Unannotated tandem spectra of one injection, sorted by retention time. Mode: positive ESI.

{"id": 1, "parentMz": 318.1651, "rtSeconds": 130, "ions": [[89.061, 7], [125.019, 5], [171.137, 4], [174.900, 3], [198.077, 3], [216.014, 3], [266.836, 4], [267.982, 3], [281.996, 5], [287.878, 4], [301.045, 5], [301.116, 6], [316.158, 4], [318.166, 100]]}

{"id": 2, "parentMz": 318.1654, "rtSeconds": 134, "ions": [[89.061, 4], [118.974, 1], [133.086, 2], [134.090, 2], [150.064, 1], [156.073, 1], [156.103, 1], [163.026, 1], [181.078, 1], [246.933, 1], [259.087, 1], [273.904, 1], [316.163, 3], [318.164, 100]]}

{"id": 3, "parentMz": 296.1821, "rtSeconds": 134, "ions": [[80.053, 16], [81.058, 8], [89.060, 72], [98.980, 8], [102.064, 20], [124.081, 40], [133.085, 100], [166.053, 8], [177.112, 28], [188.973, 8], [195.044, 8], [221.142, 9], [239.143, 12], [252.089, 8]]}

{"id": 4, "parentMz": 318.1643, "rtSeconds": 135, "ions": [[79.055, 2], [80.056, 2], [89.056, 2], [111.073, 3], [129.036, 1], [133.086, 2], [192.012, 2], [195.057, 2], [219.118, 2], [223.908, 2], [227.105, 2], [285.897, 2], [316.165, 3], [318.164, 100]]}

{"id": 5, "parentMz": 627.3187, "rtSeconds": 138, "ions": [[89.057, 3], [102.068, 2], [133.083, 2], [179.002, 1], [290.047, 1], [389.174, 1], [436.120, 1], [458.843, 1], [496.250, 1], [514.672, 1], [569.312, 17], [570.308, 6], [579.761, 1], [627.317, 100]]}

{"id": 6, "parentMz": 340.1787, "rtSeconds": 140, "ions": [[89.060, 5], [116.986, 1], [133.087, 2], [134.088, 2], [143.108, 1], [164.070, 1], [166.092, 1], [177.109, 1], [221.145, 1], [298.193, 1], [309.203, 1], [338.172, 3], [338.676, 1], [340.179, 100]]}

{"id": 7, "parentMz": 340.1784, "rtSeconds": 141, "ions": [[89.060, 3], [133.085, 2], [337.668, 1], [338.173, 2], [340.178, 100]]}

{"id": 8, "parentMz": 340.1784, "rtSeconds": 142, "ions": [[80.053, 1], [89.059, 3], [124.081, 1], [133.085, 3], [174.899, 1], [177.111, 1], [186.198, 1], [207.051, 1], [210.114, 1], [221.137, 1], [337.671, 1], [338.168, 3], [338.674, 1], [340.178, 100]]}

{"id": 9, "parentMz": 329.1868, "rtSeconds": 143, "ions": [[89.060, 100], [90.062, 16], [133.084, 48], [134.086, 12], [144.077, 29], [148.038, 8], [177.111, 35], [188.096, 10], [193.064, 7], [217.094, 8], [221.132, 9], [222.136, 8], [263.914, 15], [265.160, 10]]}

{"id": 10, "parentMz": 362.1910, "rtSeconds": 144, "ions": [[87.047, 1], [89.060, 1], [102.067, 2], [115.058, 1], [131.063, 1], [133.084, 2], [159.111, 1], [195.055, 1], [278.070, 1], [304.103, 1], [318.147, 1], [359.685, 3], [360.188, 2], [362.190, 100]]}

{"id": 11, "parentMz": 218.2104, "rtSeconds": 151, "ions": [[88.076, 2], [102.093, 1], [106.087, 5], [124.088, 2], [133.065, 2], [154.017, 2], [168.046, 2], [174.185, 7], [200.202, 10], [201.200, 5], [214.022, 1], [218.209, 100]]}

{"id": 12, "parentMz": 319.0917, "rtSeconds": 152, "ions": [[171.088, 8], [184.063, 10], [199.085, 13], [211.088, 8], [213.066, 9], [227.077, 14], [239.082, 7], [255.075, 39], [256.078, 9], [273.089, 6], [283.068, 57], [301.078, 62], [302.084, 8], [319.094, 100]]}

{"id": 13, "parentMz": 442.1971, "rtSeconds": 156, "ions": [[89.061, 15], [124.079, 6], [133.082, 7], [144.075, 6], [181.070, 6], [191.014, 7], [225.063, 6], [303.104, 8], [304.111, 8], [406.180, 25], [407.168, 11], [424.188, 25], [440.249, 10], [442.197, 100]]}

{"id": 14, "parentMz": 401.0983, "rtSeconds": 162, "ions": [[118.065, 3], [133.088, 4], [134.027, 5], [146.061, 4], [174.054, 20], [175.052, 3], [202.051, 13], [230.045, 73], [248.055, 100], [249.056, 10], [377.142, 6], [381.144, 3], [399.196, 3], [399.276, 4]]}

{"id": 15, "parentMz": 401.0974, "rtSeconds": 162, "ions": [[131.070, 3], [134.022, 3], [146.061, 10], [152.035, 5], [174.055, 19], [202.050, 8], [203.060, 5], [230.045, 50], [231.047, 8], [248.054, 100], [249.058, 15], [381.143, 3], [399.159, 4], [399.265, 4]]}

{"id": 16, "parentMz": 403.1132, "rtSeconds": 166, "ions": [[134.020, 4], [136.040, 3], [152.034, 16], [176.067, 2], [180.029, 6], [230.045, 4], [232.061, 16], [233.062, 2], [248.054, 9], [250.070, 100], [251.073, 11], [309.047, 5], [401.142, 3], [401.176, 7]]}

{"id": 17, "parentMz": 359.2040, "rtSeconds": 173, "ions": [[84.084, 11], [91.054, 10], [119.071, 10], [122.093, 11], [155.109, 10], [165.128, 11], [184.113, 14], [192.105, 11], [194.112, 11], [236.144, 15], [339.154, 10], [342.069, 11], [357.272, 13], [359.206, 100]]}

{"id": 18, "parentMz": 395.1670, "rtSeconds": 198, "ions": [[95.085, 6], [109.102, 11], [138.136, 7], [151.112, 8], [163.146, 7], [237.130, 6], [289.155, 7], [335.141, 14], [335.173, 12], [339.277, 6], [377.203, 6], [393.221, 13], [393.290, 8], [395.166, 100]]}

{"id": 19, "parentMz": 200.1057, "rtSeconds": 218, "ions": [[109.049, 5], [111.115, 11], [122.059, 4], [153.954, 8], [167.074, 10], [184.933, 13], [200.109, 100]]}

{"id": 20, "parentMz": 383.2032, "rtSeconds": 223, "ions": [[107.087, 5], [123.078, 4], [125.099, 3], [135.082, 3], [185.024, 3], [185.117, 10], [191.176, 3], [213.166, 4], [263.082, 4], [268.763, 3], [323.179, 10], [367.317, 4], [381.220, 10], [383.205, 100]]}

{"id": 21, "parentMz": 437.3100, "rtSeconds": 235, "ions": [[89.058, 3], [199.168, 100], [200.172, 8], [375.211, 2]]}

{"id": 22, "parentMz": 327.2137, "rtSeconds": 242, "ions": [[166.093, 6], [196.032, 5], [205.068, 5], [267.147, 6], [269.142, 6], [285.277, 5], [307.257, 5], [311.070, 22], [312.200, 11], [325.157, 8], [325.203, 11], [325.249, 6], [325.278, 6], [327.213, 100]]}

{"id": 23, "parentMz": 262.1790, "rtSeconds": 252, "ions": [[145.050, 5], [146.098, 9], [158.067, 6], [173.086, 10], [175.143, 5], [186.126, 8], [201.120, 7], [214.126, 7], [215.130, 6], [229.144, 66], [230.154, 8], [244.166, 68], [245.171, 10], [262.177, 100]]}

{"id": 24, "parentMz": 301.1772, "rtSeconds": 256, "ions": [[95.086, 9], [123.117, 7], [175.984, 11], [187.152, 8], [205.037, 9], [211.132, 10], [230.203, 12], [235.061, 9], [269.114, 7], [279.158, 11], [282.053, 8], [283.236, 8], [297.105, 8], [301.175, 100]]}

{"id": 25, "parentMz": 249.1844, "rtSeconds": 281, "ions": [[84.089, 7], [85.037, 6], [124.085, 16], [138.054, 11], [147.113, 8], [175.110, 10], [193.123, 18], [194.132, 10], [249.182, 100]]}

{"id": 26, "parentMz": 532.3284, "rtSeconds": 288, "ions": [[81.072, 9], [133.086, 8], [148.043, 9], [160.037, 10], [231.212, 15], [238.067, 11], [242.121, 6], [255.231, 43], [256.237, 10], [354.243, 17], [372.253, 100], [373.256, 26], [510.353, 6], [514.313, 6]]}

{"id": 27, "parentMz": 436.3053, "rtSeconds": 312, "ions": [[81.071, 4], [122.061, 3], [135.113, 6], [136.039, 14], [152.033, 12], [153.043, 5], [260.130, 6], [265.253, 4], [266.163, 5], [302.057, 3], [400.284, 6], [418.293, 100], [419.296, 29], [434.380, 5]]}

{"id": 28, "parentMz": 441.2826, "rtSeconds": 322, "ions": [[109.101, 3], [160.036, 2], [179.178, 2], [200.068, 2], [203.162, 1], [216.065, 2], [337.219, 2], [338.217, 1], [404.270, 1], [422.265, 2], [439.246, 2], [439.294, 2], [439.365, 3], [441.283, 100]]}

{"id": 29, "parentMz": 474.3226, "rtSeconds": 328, "ions": [[132.045, 9], [134.060, 7], [135.032, 2], [153.043, 4], [160.039, 12], [178.050, 33], [179.053, 4], [196.060, 100], [197.063, 8], [474.322, 2]]}

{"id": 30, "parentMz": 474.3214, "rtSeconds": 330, "ions": [[89.059, 3], [132.044, 15], [134.060, 8], [135.032, 4], [144.055, 2], [153.042, 5], [160.039, 14], [178.049, 39], [179.055, 5], [196.060, 100], [197.064, 4], [309.279, 7], [472.303, 4], [474.323, 3]]}

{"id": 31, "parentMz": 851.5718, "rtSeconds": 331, "ions": [[81.071, 1], [133.086, 1], [177.113, 1], [283.263, 4], [284.268, 2], [847.612, 1], [849.556, 58], [851.570, 100]]}

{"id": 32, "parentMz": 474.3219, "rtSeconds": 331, "ions": [[95.085, 3], [132.044, 10], [133.086, 4], [134.060, 8], [135.030, 5], [153.044, 5], [160.038, 14], [178.049, 45], [179.052, 4], [196.060, 100], [197.064, 7], [309.282, 3], [472.301, 20], [472.803, 11]]}

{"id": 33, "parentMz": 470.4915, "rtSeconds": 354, "ions": [[109.147, 5], [121.082, 5], [148.102, 8], [149.087, 13], [162.126, 5], [167.105, 9], [176.109, 74], [177.114, 6], [190.131, 57], [194.127, 100], [195.131, 10], [208.150, 6], [452.471, 5], [470.493, 19]]}

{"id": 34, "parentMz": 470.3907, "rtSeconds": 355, "ions": [[81.088, 5], [95.105, 7], [121.054, 4], [123.144, 6], [148.072, 6], [149.055, 8], [167.069, 8], [176.072, 45], [190.090, 45], [194.085, 100], [195.089, 4], [208.106, 8], [452.373, 7], [470.387, 17]]}

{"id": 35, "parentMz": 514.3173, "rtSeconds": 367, "ions": [[95.085, 4], [132.043, 21], [134.060, 26], [142.026, 3], [144.055, 6], [160.039, 43], [161.042, 3], [178.050, 73], [179.051, 4], [192.066, 3], [196.060, 11], [238.071, 100], [239.074, 11], [514.317, 6]]}

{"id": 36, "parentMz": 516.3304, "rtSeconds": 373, "ions": [[104.048, 3], [132.044, 25], [134.059, 22], [144.054, 6], [160.039, 40], [161.043, 2], [178.049, 60], [179.053, 6], [196.059, 9], [199.166, 2], [238.070, 100], [239.073, 13], [516.331, 10]]}

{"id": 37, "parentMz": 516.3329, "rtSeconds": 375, "ions": [[104.049, 2], [116.049, 2], [132.044, 15], [133.047, 3], [134.060, 17], [144.055, 6], [160.039, 37], [161.042, 4], [178.049, 58], [179.053, 5], [196.060, 7], [238.070, 100], [239.073, 10], [516.333, 8]]}

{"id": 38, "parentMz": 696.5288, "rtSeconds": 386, "ions": [[87.043, 3], [171.137, 100], [172.140, 9], [199.170, 3], [227.200, 96], [228.204, 17], [255.235, 3], [311.292, 12], [312.297, 4], [501.305, 5], [557.363, 4], [693.458, 9], [694.456, 5], [696.530, 45]]}

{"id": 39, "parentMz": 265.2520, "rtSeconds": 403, "ions": [[95.085, 14], [97.099, 9], [107.086, 12], [108.087, 17], [111.077, 13], [140.116, 11], [151.146, 8], [165.162, 20], [220.098, 14], [247.238, 8], [265.249, 100]]}

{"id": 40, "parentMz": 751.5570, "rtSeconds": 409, "ions": [[171.138, 78], [172.141, 8], [199.169, 96], [200.173, 12], [227.200, 100], [228.205, 13], [255.231, 92], [256.234, 16], [257.232, 2], [466.297, 2]]}

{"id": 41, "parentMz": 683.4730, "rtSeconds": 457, "ions": [[227.200, 3], [276.121, 2], [279.135, 2], [283.260, 2], [311.294, 3], [369.222, 2], [391.274, 2], [413.252, 2], [457.275, 16], [458.277, 6], [522.398, 2], [680.521, 3], [681.532, 2], [683.472, 100]]}

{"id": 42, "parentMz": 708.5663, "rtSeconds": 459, "ions": [[109.103, 4], [171.137, 94], [227.197, 24], [255.233, 5], [283.264, 100], [284.268, 14], [367.352, 8], [381.377, 5], [430.296, 10], [431.294, 4], [564.529, 6], [705.452, 5], [706.523, 4], [708.564, 33]]}

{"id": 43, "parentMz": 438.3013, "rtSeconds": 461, "ions": [[98.983, 39], [130.068, 5], [141.056, 5], [142.067, 6], [158.058, 9], [170.063, 6], [172.074, 5], [186.054, 11], [198.058, 10], [199.061, 5], [216.064, 8], [420.288, 16], [421.297, 4], [438.301, 100]]}

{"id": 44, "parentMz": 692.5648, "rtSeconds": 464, "ions": [[143.101, 3], [147.113, 2], [149.132, 2], [227.199, 45], [228.204, 7], [311.291, 5], [414.299, 11], [550.515, 3], [552.532, 5], [553.539, 6], [689.458, 9], [690.433, 3], [690.475, 4], [692.565, 100]]}

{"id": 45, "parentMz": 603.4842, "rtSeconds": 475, "ions": [[171.138, 7], [199.170, 16], [227.200, 100], [228.204, 14], [255.232, 18], [283.263, 9], [284.264, 3]]}

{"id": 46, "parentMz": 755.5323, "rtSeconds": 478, "ions": [[255.234, 3], [283.265, 1], [319.135, 2], [413.249, 1], [443.293, 2], [455.458, 2], [473.272, 2], [501.302, 11], [502.306, 2], [529.335, 12], [530.338, 2], [752.585, 1], [753.541, 2], [755.529, 100]]}

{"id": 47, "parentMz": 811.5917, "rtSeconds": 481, "ions": [[171.136, 1], [175.134, 1], [199.166, 2], [200.171, 1], [227.200, 2], [309.279, 3], [310.284, 2], [311.289, 1], [529.333, 1], [639.455, 1], [807.623, 2], [808.655, 5], [809.646, 20], [811.591, 100]]}

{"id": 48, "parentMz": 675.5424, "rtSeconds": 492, "ions": [[227.200, 100], [228.204, 13], [255.231, 98], [256.235, 15]]}

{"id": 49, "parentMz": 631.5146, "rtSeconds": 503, "ions": [[199.169, 5], [227.200, 97], [228.204, 14], [255.232, 100], [256.235, 18], [283.263, 5]]}

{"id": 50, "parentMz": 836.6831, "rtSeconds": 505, "ions": [[227.201, 32], [228.204, 5], [255.231, 5], [256.239, 2], [283.264, 14], [284.267, 3], [309.278, 15], [310.282, 3], [311.295, 1], [557.371, 1], [832.724, 4], [833.722, 3], [834.668, 13], [836.683, 100]]}

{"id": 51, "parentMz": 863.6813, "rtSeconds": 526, "ions": [[227.200, 100], [228.204, 13], [255.231, 79], [256.234, 12], [283.263, 73], [284.266, 13], [311.294, 98], [312.297, 15]]}

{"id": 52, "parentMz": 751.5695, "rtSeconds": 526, "ions": [[107.085, 1], [227.203, 2], [309.282, 1], [381.797, 1], [687.536, 1], [692.554, 1], [747.560, 1], [748.484, 1], [748.534, 1], [748.618, 2], [749.539, 1], [749.603, 1], [749.633, 1], [751.569, 100]]}

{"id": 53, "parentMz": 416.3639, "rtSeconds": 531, "ions": [[95.087, 3], [122.072, 3], [123.081, 5], [135.080, 3], [150.066, 11], [151.075, 75], [152.079, 9], [165.090, 3], [176.083, 2], [177.091, 7], [191.104, 15], [192.107, 2], [205.121, 7], [416.364, 100]]}

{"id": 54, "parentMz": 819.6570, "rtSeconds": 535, "ions": [[227.200, 100], [228.203, 14], [255.231, 37], [256.236, 7], [283.263, 36], [284.266, 7], [311.294, 92], [312.297, 21], [313.303, 3]]}

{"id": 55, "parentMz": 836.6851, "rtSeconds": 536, "ions": [[227.200, 86], [228.202, 14], [255.232, 24], [256.234, 3], [283.262, 22], [284.269, 7], [311.294, 100], [312.298, 19], [313.303, 3], [557.363, 2], [836.682, 71]]}

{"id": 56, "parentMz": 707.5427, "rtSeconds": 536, "ions": [[190.121, 4], [217.122, 1], [245.116, 2], [286.142, 3], [304.152, 3], [322.164, 6], [350.159, 4], [434.286, 2], [462.288, 5], [463.283, 2], [574.404, 1], [704.543, 11], [705.557, 7], [707.544, 100]]}

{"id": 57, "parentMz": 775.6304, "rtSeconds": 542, "ions": [[227.200, 63], [228.205, 10], [255.231, 100], [256.235, 18], [257.239, 3], [283.263, 98], [284.266, 17], [311.293, 51], [312.299, 12]]}

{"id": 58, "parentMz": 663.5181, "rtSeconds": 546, "ions": [[80.049, 5], [146.973, 5], [147.116, 4], [227.193, 3], [277.219, 5], [283.257, 4], [524.472, 3], [543.336, 4], [551.343, 3], [586.057, 3], [660.509, 4], [661.412, 5], [661.467, 5], [663.519, 100]]}

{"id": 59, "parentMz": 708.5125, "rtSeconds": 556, "ions": [[251.047, 14], [327.078, 37], [383.140, 12], [439.203, 48], [440.208, 12], [495.266, 98], [496.269, 21], [551.329, 19], [607.392, 22], [608.395, 10], [663.453, 100], [664.458, 42], [665.461, 12], [708.513, 13]]}

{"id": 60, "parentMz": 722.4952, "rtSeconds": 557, "ions": [[251.046, 14], [327.079, 49], [383.142, 26], [439.205, 44], [440.207, 16], [495.268, 100], [496.270, 26], [551.330, 23], [607.396, 26], [663.454, 87], [664.456, 39], [665.460, 11], [685.435, 68], [686.436, 21]]}

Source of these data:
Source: Homo sapiens
Instrument: maXis
Study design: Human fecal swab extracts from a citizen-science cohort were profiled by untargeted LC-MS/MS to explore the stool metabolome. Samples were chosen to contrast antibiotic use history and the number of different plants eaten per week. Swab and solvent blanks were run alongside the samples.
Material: feces (swab extract)
Extract: 90% ethanol
Title: AMG 500 09202016
Tags: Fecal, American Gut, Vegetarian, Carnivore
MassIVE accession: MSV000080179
